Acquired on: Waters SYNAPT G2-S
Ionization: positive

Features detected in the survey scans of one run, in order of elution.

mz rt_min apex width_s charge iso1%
201.123 6.77 5.7e2 7 - -
259.099 6.77 5.6e2 4 - -
127.087 6.77 4.3e2 17 - -
326.171 6.79 1.9e3 12 1 25
182.081 6.79 9.9e2 6 1 16
210.075 6.79 8.1e2 16 - -
459.089 6.79 5.1e2 6 - -
276.126 6.79 4.3e2 9 - -
426.199 6.79 4.2e2 13 - -
232.081 6.79 4.2e2 17 - -
126.055 6.80 2.3e3 16 - -
145.050 6.80 2.2e3 15 - -
325.112 6.80 2.1e3 16 - -
296.160 6.80 2.0e3 11 1 11
302.086 6.80 1.9e3 5 - -
330.191 6.80 1.7e3 10 - -
227.091 6.80 8.6e2 7 - -
140.107 6.80 6.9e2 8 - -
167.072 6.80 5.5e2 5 - -
212.093 6.80 5.5e2 7 - -
379.124 6.80 4.1e2 8 - -
109.076 6.82 1.6e3 16 - -
210.077 6.82 7.9e2 11 - -
360.148 6.82 7.6e2 12 - -
244.117 6.82 7.1e2 8 - -
118.086 6.82 7.1e2 14 - -
153.065 6.82 6.3e2 8 - -
346.123 6.82 6.3e2 13 - -
348.069 6.82 6.3e2 16 - -
134.097 6.82 5.0e2 4 - -
172.072 6.82 4.8e2 21 - -
226.156 6.82 4.2e2 6 - -
280.092 6.84 2.1e3 6 1 16
296.065 6.84 1.8e3 6 - -
262.103 6.84 1.1e3 6 - -
239.139 6.84 7.8e2 6 - -
254.069 6.84 5.1e2 5 - -
120.044 6.84 4.9e2 6 - -
150.057 6.84 4.6e2 17 - -
125.000 6.84 4.2e2 6 - -
184.073 6.86 1.6e3 7 - -
126.102 6.86 1.2e3 15 - -
221.018 6.86 7.1e2 7 - -
209.092 6.86 6.8e2 7 - -
738.373 6.86 6.8e2 9 - -
342.139 6.86 6.6e2 14 1 22
287.160 6.86 6.0e2 6 - -
198.112 6.86 6.0e2 22 - -
342.168 6.86 5.2e2 9 - -
318.158 6.86 4.2e2 14 - -
226.107 6.87 1.7e3 5 1 15
356.170 6.87 1.5e3 5 - -
357.212 6.87 1.1e3 11 1 26
331.159 6.87 8.8e2 12 - -
132.077 6.87 8.1e2 5 - -
325.176 6.87 7.5e2 5 - -
121.028 6.87 6.5e2 17 - -
198.077 6.87 5.5e2 7 - -
214.119 6.87 5.3e2 16 - -
369.211 6.87 4.9e2 9 - -
171.113 6.89 1.6e3 7 - -
147.113 6.89 1.3e3 6 - -
213.123 6.89 1.2e3 17 - -
345.176 6.89 9.7e2 4 - -
377.144 6.89 7.9e2 5 - -
416.152 6.89 6.7e2 9 - -
341.170 6.89 6.3e2 5 - -
341.191 6.89 6.1e2 9 - -
156.066 6.89 5.5e2 13 - -
110.071 6.89 5.0e2 18 - -
314.121 6.89 4.9e2 12 - -
442.097 6.91 1.4e3 5 - -
292.102 6.91 1.2e3 17 1 20
251.139 6.91 9.0e2 5 - -
314.160 6.91 8.7e2 9 - -
416.155 6.91 7.9e2 10 - -
153.102 6.91 7.5e2 5 - -
303.165 6.91 7.1e2 4 - -
196.060 6.91 5.5e2 11 - -
326.118 6.91 4.2e2 17 - -
215.054 6.91 4.1e2 4 - -
408.150 6.92 5.7e2 5 - -
197.081 6.92 5.6e2 5 - -
214.071 6.92 4.3e2 16 - -
179.034 6.92 4.2e2 17 - -
137.060 6.92 4.2e2 12 - -
289.115 6.94 8.8e2 7 - -
267.446 6.94 4.4e2 4 - -
627.314 6.94 4.1e2 17 - -
533.258 6.96 1.1e3 6 1 30
267.597 6.96 8.6e2 6 - -
267.625 6.96 6.8e2 11 - -
267.521 6.96 6.5e2 6 - -
305.089 6.96 6.0e2 8 - -
241.107 6.96 5.0e2 9 - -
367.110 6.96 4.9e2 19 - -
685.203 6.96 4.4e2 11 - -
154.086 6.98 1.6e3 15 - -
179.118 6.98 1.2e3 15 - -
267.709 6.98 9.7e2 14 - -
